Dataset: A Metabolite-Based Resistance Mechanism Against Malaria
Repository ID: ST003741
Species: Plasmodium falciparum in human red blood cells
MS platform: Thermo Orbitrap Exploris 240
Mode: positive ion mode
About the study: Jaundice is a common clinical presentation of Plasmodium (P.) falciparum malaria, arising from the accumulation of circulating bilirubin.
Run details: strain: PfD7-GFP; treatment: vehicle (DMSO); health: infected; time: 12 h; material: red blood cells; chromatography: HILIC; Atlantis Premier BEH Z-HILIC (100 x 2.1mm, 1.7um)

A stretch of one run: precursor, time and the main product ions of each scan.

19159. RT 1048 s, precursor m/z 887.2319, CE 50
854.438[100]

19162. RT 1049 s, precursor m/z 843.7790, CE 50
767.447[100]

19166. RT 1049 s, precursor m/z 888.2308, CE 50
319.786[100],241.138[96],614.343[93],93.889[86],227.133[86]

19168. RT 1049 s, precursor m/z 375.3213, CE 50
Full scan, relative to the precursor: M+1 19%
203.928[100],203.004[94],90.930[93],124.083[88]

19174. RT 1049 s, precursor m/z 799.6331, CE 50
544.008[100],693.377[98],415.912[91]

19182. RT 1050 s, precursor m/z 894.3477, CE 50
566.624[100],430.945[94]

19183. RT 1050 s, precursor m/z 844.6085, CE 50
840.399[100],667.410[93],609.166[90]

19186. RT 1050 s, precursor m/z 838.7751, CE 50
199.776[100],281.271[87],561.902[86],104.108[86],554.337[83]

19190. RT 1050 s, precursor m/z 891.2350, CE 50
767.442[100],654.356[68],855.522[52],497.211[50],867.477[48],553.309[47],738.412[47],768.456[47],749.441[46],412.221[45],637.323[40],610.313[40]

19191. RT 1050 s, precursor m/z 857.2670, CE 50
438.067[100],539.828[80]

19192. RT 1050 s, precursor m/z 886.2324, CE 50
110.071[100],120.082[92],159.091[60],129.102[57],418.652[55],210.770[51],393.792[49],322.771[49]

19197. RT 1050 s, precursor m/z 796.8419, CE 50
796.831[100],654.362[100],773.776[94],479.273[85],476.270[84],677.858[74]

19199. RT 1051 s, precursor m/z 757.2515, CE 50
757.315[100],854.320[95],857.024[77],885.472[69]

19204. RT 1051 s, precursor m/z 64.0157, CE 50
56.768[100],43.795[98]

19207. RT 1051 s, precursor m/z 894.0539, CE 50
110.071[100],129.103[31],120.081[27],850.512[10],477.560[9],237.081[8],344.412[8],280.856[8],201.173[8]

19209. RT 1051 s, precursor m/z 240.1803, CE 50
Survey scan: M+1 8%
117.152[100],125.055[87],93.976[84],212.242[82],110.075[80],107.872[77]

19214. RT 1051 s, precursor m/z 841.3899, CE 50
767.442[100],654.355[70],838.947[69],768.450[58],829.445[54],769.468[51],838.733[47],742.393[46]

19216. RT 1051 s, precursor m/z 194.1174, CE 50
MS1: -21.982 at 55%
135.044[100],194.117[65],58.065[32],107.050[24],103.904[11]

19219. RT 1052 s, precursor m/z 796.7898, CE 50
792.738[100]

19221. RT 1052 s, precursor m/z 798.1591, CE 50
110.071[100],84.081[63],86.096[47],120.081[39]

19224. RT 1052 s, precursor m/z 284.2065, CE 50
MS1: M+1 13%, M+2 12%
228.426[100],178.825[68],200.356[65],115.470[65],174.711[59],79.797[58],240.525[58],62.565[56],144.481[54]

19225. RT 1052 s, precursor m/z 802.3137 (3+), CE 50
614.672[100],308.898[92],469.069[88],292.028[83],326.932[81],392.542[78],309.285[78],334.834[74]

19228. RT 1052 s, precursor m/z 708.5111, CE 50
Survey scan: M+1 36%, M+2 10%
327.076[100],383.141[79],551.327[79],495.266[68],439.206[58],607.391[55],171.079[21]

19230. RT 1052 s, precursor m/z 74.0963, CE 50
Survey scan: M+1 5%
74.096[100],46.065[11]

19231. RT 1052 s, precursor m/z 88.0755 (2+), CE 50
88.076[100],70.065[66],43.018[37],71.049[10],42.247[9],73.765[7],45.684[7],45.816[7],113.415[7]

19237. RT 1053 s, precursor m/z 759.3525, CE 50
110.071[100],84.081[54],86.096[39],120.081[31],429.509[27],180.228[26],196.007[25]

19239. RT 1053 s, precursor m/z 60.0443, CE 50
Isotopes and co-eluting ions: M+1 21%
60.044[100],43.018[33],42.034[2]

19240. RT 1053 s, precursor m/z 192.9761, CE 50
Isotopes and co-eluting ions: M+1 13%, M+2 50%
107.960[100],46.943[54],79.955[54],124.109[52],53.057[52],169.001[50],185.884[50],52.951[49],138.109[48],84.909[48],80.070[48],83.983[47],126.001[46],174.898[45],60.024[44],89.111[44],98.871[44],96.895[43]

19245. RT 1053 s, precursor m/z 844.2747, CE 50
110.071[100],129.102[38],120.081[24],839.414[15]

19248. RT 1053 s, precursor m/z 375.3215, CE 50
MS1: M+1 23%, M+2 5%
326.098[100],60.550[93],118.754[92],299.186[91],154.555[90],164.469[83],88.575[80],90.084[80],65.870[79]

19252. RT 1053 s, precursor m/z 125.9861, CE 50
108.044[100],48.369[83],44.822[76],59.881[74],62.359[73],63.469[69],58.967[68],113.123[67],72.179[67]

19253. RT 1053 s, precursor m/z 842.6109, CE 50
110.071[100],94.307[33],406.996[32],169.440[31],107.492[30],328.812[28]

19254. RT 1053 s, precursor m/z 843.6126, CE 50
110.071[100],120.081[26],129.102[19],125.448[17]

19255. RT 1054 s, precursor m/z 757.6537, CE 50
3838.224[100],1228.295[90]

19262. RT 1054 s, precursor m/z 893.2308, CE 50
847.209[100],576.667[92],591.328[87],596.716[86],572.502[85],683.880[84],534.463[83],669.341[83],867.347[82],480.050[80],490.216[80],458.080[79],746.297[76],424.465[76],751.097[75],729.125[75],497.198[74],499.419[70],437.702[69],544.114[66],781.859[65],437.550[62]

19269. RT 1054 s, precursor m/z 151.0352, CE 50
45.033[100],128.019[58],86.993[45],94.120[40],100.025[38],68.982[35],110.009[34],44.986[31]

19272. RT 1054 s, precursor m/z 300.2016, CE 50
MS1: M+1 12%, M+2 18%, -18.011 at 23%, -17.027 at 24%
228.416[100],60.540[81],59.694[70],80.007[62]

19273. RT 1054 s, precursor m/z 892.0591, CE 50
110.071[100],248.183[37],558.542[32],130.075[26]

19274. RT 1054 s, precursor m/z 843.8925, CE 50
110.071[100],130.296[30],120.082[28],338.953[27],97.633[26]

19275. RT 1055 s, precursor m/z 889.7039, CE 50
110.071[100],106.983[64],421.206[53],294.921[51]

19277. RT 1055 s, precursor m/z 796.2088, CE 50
87.200[100],630.108[99],148.517[94],110.845[85],101.057[85]

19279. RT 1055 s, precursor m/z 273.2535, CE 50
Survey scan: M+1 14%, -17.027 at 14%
180.081[100],151.805[48],116.024[47],53.075[46]

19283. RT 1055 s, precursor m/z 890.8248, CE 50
761.383[100]

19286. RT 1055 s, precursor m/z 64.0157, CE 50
57.169[100],41.847[94],52.564[90],48.052[87]

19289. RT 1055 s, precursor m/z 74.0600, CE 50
46.065[100]

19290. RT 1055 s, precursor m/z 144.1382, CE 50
72.081[100],83.953[19],45.922[18]

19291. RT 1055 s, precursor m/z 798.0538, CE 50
228.428[100],110.072[69],84.081[59],240.883[52]

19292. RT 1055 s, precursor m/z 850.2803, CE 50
407.512[100],101.107[99],129.131[89],370.246[89],228.428[87],145.232[81]

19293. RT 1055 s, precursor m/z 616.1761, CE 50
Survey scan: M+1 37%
616.176[100],557.165[58],498.152[51],497.143[40],311.921[15]

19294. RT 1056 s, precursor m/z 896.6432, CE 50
110.071[100],175.564[67],126.614[63],744.756[63],128.226[59],160.587[56],198.976[54],186.402[52]

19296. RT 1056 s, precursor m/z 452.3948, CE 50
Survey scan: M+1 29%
178.135[100],127.991[87],173.709[83],54.174[79],81.395[71],54.543[66]

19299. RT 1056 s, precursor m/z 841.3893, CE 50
1791.458[100],4894.708[98],965.514[87],858.098[87]

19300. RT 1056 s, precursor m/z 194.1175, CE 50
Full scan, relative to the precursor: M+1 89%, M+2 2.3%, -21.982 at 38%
135.044[100],194.117[59],58.065[37],107.049[19],73.047[9]

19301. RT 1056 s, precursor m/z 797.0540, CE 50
585.069[100],691.549[89],525.708[80],486.249[75],530.082[70],784.751[70],431.211[69],792.903[68],478.741[68],515.310[68],471.936[67],435.360[67],781.803[65],540.459[64],586.778[64],422.711[64],430.967[62],771.287[61]

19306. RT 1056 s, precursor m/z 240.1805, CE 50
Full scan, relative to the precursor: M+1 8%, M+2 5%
64.960[100],95.044[96],81.193[94]

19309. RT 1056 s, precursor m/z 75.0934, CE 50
46.065[100],47.068[89],57.162[22],72.294[19],45.932[19]

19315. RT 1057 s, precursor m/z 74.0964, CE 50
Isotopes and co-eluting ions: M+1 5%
74.096[100],46.065[10]

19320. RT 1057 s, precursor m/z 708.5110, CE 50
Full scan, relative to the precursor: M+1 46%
327.078[100],495.264[97],551.332[92],383.141[69],439.203[59],607.395[48],251.047[20],323.027[17],89.991[17],184.009[17],550.038[16]

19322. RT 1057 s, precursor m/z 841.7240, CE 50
579.959[100],814.071[93]

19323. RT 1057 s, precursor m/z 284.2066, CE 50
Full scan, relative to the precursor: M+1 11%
94.768[100],114.771[96],186.132[94],81.822[90],64.059[88],51.595[79],69.723[79],203.001[77]
